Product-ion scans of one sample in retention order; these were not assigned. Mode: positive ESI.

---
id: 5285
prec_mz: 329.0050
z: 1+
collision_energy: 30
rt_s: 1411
x: [98.9848, 184.9699, 159.0424, 174.9926, 176.9897, 227.0167, 90.9771, 264.8745]
y: [999, 139, 112, 57, 48, 45, 39, 25]

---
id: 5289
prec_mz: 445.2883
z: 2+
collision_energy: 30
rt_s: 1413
x: [89.0605, 133.0862, 177.1126, 80.0552, 87.0447, 102.0683, 73.0290, 149.1175, 91.5955, 221.1388, 124.0809, 91.5896, 359.0302, 107.0713, 199.1252, 155.1001, 90.0640, 566.3945, 628.5666, 841.2108, 356.3823, 146.0939, 484.8469, 131.0702, 133.6298, 203.9998, 62.1486, 137.6782, 94.8048, 87.0814]
y: [999, 690, 218, 138, 137, 112, 106, 105, 91, 89, 77, 76, 72, 63, 60, 57, 56, 54, 54, 52, 51, 50, 50, 46, 45, 43, 41, 39, 38, 37]

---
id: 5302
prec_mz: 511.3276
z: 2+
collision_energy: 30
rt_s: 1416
x: [89.0604, 133.0865, 177.1125, 87.0448, 91.5911, 73.0290, 149.1177, 131.0706, 368.1447, 102.0679, 969.9371, 613.6290, 230.1840, 218.1617, 76.6784, 75.3191, 127.3875, 76.2334]
y: [999, 566, 238, 138, 131, 108, 95, 93, 90, 90, 85, 80, 72, 71, 69, 68, 66, 56]

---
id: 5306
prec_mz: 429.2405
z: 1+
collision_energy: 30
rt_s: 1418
x: [314.1158, 261.8041, 129.0808, 143.9784, 100.0878]
y: [999, 995, 914, 871, 839]

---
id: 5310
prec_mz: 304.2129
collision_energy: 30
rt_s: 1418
x: [111.1174, 69.0706, 112.1207, 199.1696, 71.0499]
y: [999, 304, 80, 68, 21]

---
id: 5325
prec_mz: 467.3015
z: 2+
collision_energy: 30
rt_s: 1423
x: [89.0606, 133.0863, 177.1124, 87.0448, 102.0680, 91.5921, 155.0992, 149.1174, 73.0290, 80.0555, 124.0810, 221.1388, 199.1266, 73.0652, 239.1500, 131.0710, 637.2040, 111.0740, 666.0771, 199.6275, 107.0712, 132.9474, 476.2014, 175.0972, 141.3843, 65.0091, 185.1404, 82.3669, 71.0789, 72.7032]
y: [999, 898, 312, 156, 138, 131, 110, 107, 105, 100, 99, 83, 48, 46, 45, 43, 40, 40, 37, 37, 35, 34, 34, 31, 31, 30, 30, 29, 28, 28]

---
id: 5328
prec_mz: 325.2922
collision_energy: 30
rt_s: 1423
x: [325.2934, 93.0373, 284.2951, 75.0268, 297.2602, 315.2705, 322.1703, 275.2353, 90.9772, 61.9120]
y: [999, 879, 536, 396, 228, 183, 123, 122, 117, 104]

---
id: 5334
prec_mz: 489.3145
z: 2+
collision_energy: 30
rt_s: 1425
x: [89.0606, 133.0863, 177.1125, 87.0447, 107.0710, 80.0552, 73.0292, 155.0992, 102.0677, 91.5921, 221.1384, 199.1256, 149.1178, 123.7898, 258.2137, 634.2398, 428.2174, 283.1751, 78.7134, 90.0640, 77.0195, 69.7612, 75.7559]
y: [999, 852, 320, 141, 111, 108, 107, 107, 87, 82, 78, 72, 69, 49, 47, 46, 43, 40, 40, 37, 37, 31, 30]

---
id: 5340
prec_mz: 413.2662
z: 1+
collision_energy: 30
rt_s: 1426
x: [269.0154, 301.1415, 413.2683, 251.0046, 311.0639, 90.9772, 293.0928, 79.0042, 92.9989]
y: [999, 754, 660, 616, 531, 462, 408, 315, 300]

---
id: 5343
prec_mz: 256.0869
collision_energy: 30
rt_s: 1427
x: [128.9506, 174.0213, 156.0102, 163.9762, 130.9786, 146.9611, 131.9741, 186.9921, 155.9733, 209.6102, 227.2996, 247.4656, 155.0132, 148.9899, 216.0680, 145.9663, 150.7113, 126.3908]
y: [999, 787, 599, 538, 496, 441, 367, 309, 251, 237, 231, 219, 201, 199, 199, 163, 159, 143]

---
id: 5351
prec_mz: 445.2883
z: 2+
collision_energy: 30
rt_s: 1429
x: [89.0605, 133.0863, 177.1132, 102.0681, 87.0447, 80.0550, 73.0290, 91.5959, 91.5904, 149.1172, 155.0991, 124.0812, 87.0811, 672.9203, 221.1384, 812.0796, 91.0582, 137.9473, 359.0323, 134.0905, 109.0577, 125.8134, 64.0372, 117.8031, 71.9241, 70.4133, 63.2406, 67.1728, 64.7141]
y: [999, 734, 242, 150, 143, 136, 119, 88, 82, 81, 74, 63, 61, 50, 50, 47, 45, 44, 43, 42, 41, 40, 39, 38, 36, 34, 34, 31, 29]

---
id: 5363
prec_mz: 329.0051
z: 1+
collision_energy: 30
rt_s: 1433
x: [98.9847, 184.9702, 159.0424, 174.9927, 176.9898, 227.0165, 264.8728, 282.8841, 90.9773, 208.8842, 254.8883]
y: [999, 146, 110, 82, 49, 46, 40, 36, 29, 27, 25]

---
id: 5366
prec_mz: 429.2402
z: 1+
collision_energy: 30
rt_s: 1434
x: [303.8514, 90.9772, 419.7258, 132.9342, 92.0604, 52.0746]
y: [999, 956, 862, 767, 735, 662]

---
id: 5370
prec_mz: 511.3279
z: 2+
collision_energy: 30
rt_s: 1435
x: [89.0605, 133.0863, 177.1130, 91.5906, 102.0681, 73.0291, 91.5964, 87.0445, 155.0992, 149.1177, 842.7187, 643.3692, 124.0817, 693.3289, 117.0535, 93.4225, 80.0555, 96.2871, 115.0751, 110.2467, 75.8040]
y: [999, 962, 207, 205, 170, 158, 156, 150, 131, 123, 102, 100, 99, 96, 95, 92, 91, 90, 86, 77, 71]

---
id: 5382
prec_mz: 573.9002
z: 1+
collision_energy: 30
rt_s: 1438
x: [426.7958, 247.1514, 218.9092, 365.7086, 94.0601, 117.1333]
y: [999, 905, 780, 705, 640, 617]

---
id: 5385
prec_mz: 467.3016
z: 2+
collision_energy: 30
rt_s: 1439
x: [89.0605, 133.0864, 177.1119, 102.0682, 87.0448, 149.1180, 73.0291, 91.5912, 80.0551, 124.0811, 91.5968, 427.2806, 107.0707, 199.1255, 221.1381, 265.1654, 155.0990, 134.0898, 73.0653, 745.7899, 664.9568, 389.8629, 452.9094, 92.8011, 354.1024, 70.2080, 121.7989, 104.2908, 94.8268]
y: [999, 785, 272, 149, 134, 122, 99, 93, 89, 70, 60, 55, 54, 50, 49, 45, 45, 40, 36, 34, 32, 32, 30, 28, 28, 28, 27, 27, 26]

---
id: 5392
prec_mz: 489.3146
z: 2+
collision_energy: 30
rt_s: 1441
x: [89.0605, 133.0864, 417.2192, 102.0678, 177.1130, 473.2822, 87.0448, 73.0291, 80.0552, 91.5947, 155.0996, 221.1382, 124.5827, 149.1172, 107.0712, 124.0810, 305.0926, 361.1537, 377.2165, 295.4260, 909.6337, 146.0141, 80.9481, 133.5659, 199.1248, 73.0655, 473.2183, 339.2089, 112.8173, 463.3412, 105.3142, 130.0194, 83.0848, 69.9905]
y: [999, 872, 266, 229, 226, 173, 160, 117, 93, 86, 81, 80, 63, 61, 60, 58, 54, 54, 51, 50, 45, 45, 45, 45, 44, 44, 43, 43, 42, 41, 39, 38, 36, 35]

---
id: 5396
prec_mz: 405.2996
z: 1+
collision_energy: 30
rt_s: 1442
x: [71.0864, 57.0709, 149.0236, 90.9772, 85.1021, 99.8543, 381.3573, 347.0139, 145.9689, 199.8036]
y: [999, 595, 523, 181, 172, 138, 130, 125, 120, 107]

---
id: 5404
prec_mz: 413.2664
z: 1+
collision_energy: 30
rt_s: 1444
x: [413.2675, 311.0622, 269.0140, 251.0037, 90.9774, 333.8175, 301.1395, 355.1037]
y: [999, 719, 666, 546, 532, 404, 380, 341]

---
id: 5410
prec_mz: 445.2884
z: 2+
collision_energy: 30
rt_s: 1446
x: [89.0606, 133.0863, 177.1127, 91.5950, 102.0680, 87.0447, 124.0815, 73.0291, 149.1174, 91.5894, 359.0270, 155.0993, 107.0714, 283.1770, 87.0809, 168.1081, 80.0552, 146.0944, 725.3421, 410.9762, 129.4212, 199.1250, 498.9687, 203.1280, 90.9777, 625.1177, 65.1416, 250.0821, 139.7030, 123.0912, 96.4299]
y: [999, 839, 294, 190, 169, 154, 134, 123, 99, 88, 82, 79, 70, 67, 67, 66, 66, 65, 65, 64, 63, 62, 62, 61, 58, 55, 54, 51, 48, 45, 44]

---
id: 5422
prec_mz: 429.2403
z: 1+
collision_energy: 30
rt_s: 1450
x: [90.9771, 91.5903, 91.5951, 110.3517, 141.2195, 166.7462, 72.0779, 108.6387, 54.0278]
y: [999, 708, 638, 544, 531, 514, 454, 423, 379]

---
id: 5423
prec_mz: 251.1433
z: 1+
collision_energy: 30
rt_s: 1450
x: [125.0030, 106.9926, 59.0501, 97.0081, 167.0510, 209.0991, 101.0605, 149.0232, 101.0965, 78.9978, 149.0390, 98.9846, 224.0927, 57.0708, 90.9482, 88.9536, 130.9792, 115.1124, 80.9484, 78.9394, 139.0544, 113.9636, 103.8950, 64.0167, 55.9132]
y: [999, 514, 440, 407, 308, 150, 131, 105, 104, 91, 86, 74, 57, 55, 52, 47, 45, 45, 45, 43, 41, 40, 40, 32, 28]

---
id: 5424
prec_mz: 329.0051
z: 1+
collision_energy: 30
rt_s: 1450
x: [98.9847, 184.9696, 159.0419, 174.9924, 176.9895, 227.0174, 90.9773, 264.8741, 324.9299, 91.0547]
y: [999, 138, 134, 79, 49, 49, 38, 36, 28, 22]

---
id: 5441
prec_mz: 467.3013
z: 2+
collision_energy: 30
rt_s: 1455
x: [89.0605, 133.0862, 177.1124, 102.0682, 80.0553, 87.0447, 149.1175, 155.0995, 73.0290, 221.1378, 91.5914, 124.0809, 107.0709, 199.1256, 73.0656, 265.1657, 134.0898, 283.1755, 794.2317, 756.1951, 742.1957, 454.2542, 583.9879, 175.0955]
y: [999, 804, 327, 174, 152, 129, 108, 105, 92, 72, 67, 64, 56, 45, 44, 42, 42, 40, 39, 38, 36, 33, 31, 31]

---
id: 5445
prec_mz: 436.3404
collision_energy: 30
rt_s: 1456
x: [278.2092, 94.0272, 150.0894, 81.0193, 93.0552, 164.1055, 334.6840]
y: [999, 704, 484, 463, 461, 454, 322]

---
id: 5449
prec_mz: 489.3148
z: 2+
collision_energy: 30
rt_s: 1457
x: [89.0605, 133.0863, 177.1121, 91.5922, 80.0557, 87.0446, 102.0682, 149.1174, 73.0292, 221.1390, 107.0710, 134.0898, 90.0637, 124.0808, 131.0712, 912.2341, 155.0983, 384.3024, 90.9766, 764.1863, 476.0815, 274.4566, 315.7072, 119.5624, 195.4271, 137.5471, 168.1223, 72.2560, 87.1492, 101.6818]
y: [999, 796, 228, 129, 102, 97, 94, 87, 83, 67, 59, 56, 48, 47, 47, 41, 41, 39, 39, 39, 38, 37, 36, 36, 36, 35, 33, 33, 33, 33]

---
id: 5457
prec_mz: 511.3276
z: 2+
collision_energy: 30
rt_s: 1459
x: [89.0605, 133.0863, 91.5923, 177.1127, 721.9418, 313.9899, 587.5547, 99.3619, 198.1060, 445.8093, 82.6190, 241.0878, 216.2076, 73.0291, 150.5568, 71.2384, 77.8030]
y: [999, 954, 228, 197, 113, 106, 101, 94, 93, 93, 89, 89, 87, 87, 86, 80, 75]

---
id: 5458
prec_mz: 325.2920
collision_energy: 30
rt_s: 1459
x: [325.2918, 93.0375, 75.0270, 284.2946, 135.0029, 115.0579, 297.2603, 132.1308, 221.0950, 113.0745]
y: [999, 568, 452, 306, 152, 139, 115, 89, 86, 84]

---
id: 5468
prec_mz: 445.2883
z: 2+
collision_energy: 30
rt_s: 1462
x: [89.0606, 133.0862, 177.1124, 149.1176, 87.0451, 91.5940, 80.0553, 124.0811, 73.0291, 102.0682, 770.8239, 267.0410, 131.0700, 129.7921, 258.4196, 214.7731, 242.8014, 72.6497]
y: [999, 797, 295, 189, 123, 110, 108, 99, 97, 86, 64, 56, 54, 51, 49, 48, 47, 43]

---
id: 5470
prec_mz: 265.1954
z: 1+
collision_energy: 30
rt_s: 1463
x: [97.0083, 84.9605, 139.0727, 127.0731, 163.0283, 139.0554, 59.0500, 205.0752, 102.9710, 149.0240, 145.0177, 181.1026, 78.9975, 135.0032, 225.1030, 181.0386, 90.9772, 196.0637, 140.0764, 101.0604, 186.0847, 69.9922]
y: [999, 976, 798, 786, 581, 420, 215, 203, 164, 154, 142, 102, 98, 94, 91, 90, 81, 57, 57, 55, 54, 49]

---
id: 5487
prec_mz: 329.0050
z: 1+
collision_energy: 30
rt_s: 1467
x: [98.9848, 184.9692, 159.0418, 174.9933, 227.0179, 176.9895, 264.8751, 90.9770, 263.8749, 264.9853, 116.9946, 236.8781]
y: [999, 155, 135, 97, 44, 34, 27, 26, 23, 21, 21, 21]

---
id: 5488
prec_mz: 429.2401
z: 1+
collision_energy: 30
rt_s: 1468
x: [91.5929, 90.9777, 57.7577, 221.8754, 111.8379, 204.1750, 182.3789, 53.7686]
y: [999, 400, 292, 258, 257, 252, 252, 229]

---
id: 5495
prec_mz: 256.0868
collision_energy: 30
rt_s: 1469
x: [174.0210, 128.9502, 130.9785, 146.9615, 163.9761, 186.9915, 156.0107, 145.9660, 148.9892, 146.9733, 163.0754, 132.3048]
y: [999, 971, 526, 438, 411, 389, 382, 320, 306, 277, 272, 206]

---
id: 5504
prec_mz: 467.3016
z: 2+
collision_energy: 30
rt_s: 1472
x: [89.0606, 133.0863, 177.1121, 87.0452, 80.0552, 73.0291, 102.0685, 124.0811, 155.0995, 221.1389, 91.5912, 149.1177, 90.0637, 164.1057, 199.1256, 131.0712, 134.0899, 107.0713, 73.0655, 283.1743, 337.8685, 90.8703, 225.7157, 146.0936, 175.0959, 135.9884]
y: [999, 958, 340, 171, 143, 142, 124, 115, 110, 90, 87, 86, 54, 53, 51, 48, 48, 44, 39, 37, 35, 33, 31, 31, 30, 30]

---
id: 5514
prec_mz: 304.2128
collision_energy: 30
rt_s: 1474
x: [111.1174, 69.0707, 112.1206, 199.1696]
y: [999, 304, 75, 68]

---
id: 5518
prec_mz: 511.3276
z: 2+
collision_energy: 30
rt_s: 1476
x: [89.0605, 133.0862, 177.1129, 91.5934, 124.0809, 87.0449, 894.7111, 102.0681, 1013.1234, 80.0555, 743.3345, 227.9169, 211.8085, 894.5256, 164.1405, 98.6369]
y: [999, 771, 236, 218, 150, 135, 124, 108, 101, 96, 87, 87, 80, 78, 77, 77]

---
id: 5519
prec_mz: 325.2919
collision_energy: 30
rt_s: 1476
x: [325.2918, 93.0373, 284.2960, 75.0269, 115.0580, 135.0037, 211.1724, 131.9312, 65.0969]
y: [999, 818, 451, 327, 161, 140, 115, 110, 82]

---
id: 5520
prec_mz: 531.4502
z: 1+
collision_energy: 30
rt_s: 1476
x: [194.1157, 195.1186, 277.3171, 339.3088]
y: [999, 136, 58, 55]

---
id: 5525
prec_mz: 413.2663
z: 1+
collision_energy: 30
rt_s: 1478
x: [269.0137, 251.0033, 413.2682, 226.9679, 383.7815, 203.9076]
y: [999, 873, 610, 398, 343, 311]

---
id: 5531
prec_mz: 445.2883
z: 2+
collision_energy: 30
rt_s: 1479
x: [89.0606, 133.0863, 177.1127, 102.0684, 87.0447, 149.1178, 73.0291, 91.5931, 359.0290, 574.4069, 199.1263, 283.1784, 107.0708, 277.2442, 443.1229, 146.0947, 453.3039, 66.3288, 65.7346, 66.5940, 67.3837]
y: [999, 774, 185, 162, 124, 120, 108, 90, 64, 59, 55, 54, 54, 51, 48, 47, 46, 37, 35, 34, 33]

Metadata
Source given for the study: Reticulitermes speratus
Mass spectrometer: Q Exactive
Sample: sex: female; tissue: Secondary queen midgut content; isolate: SQMC_MT552
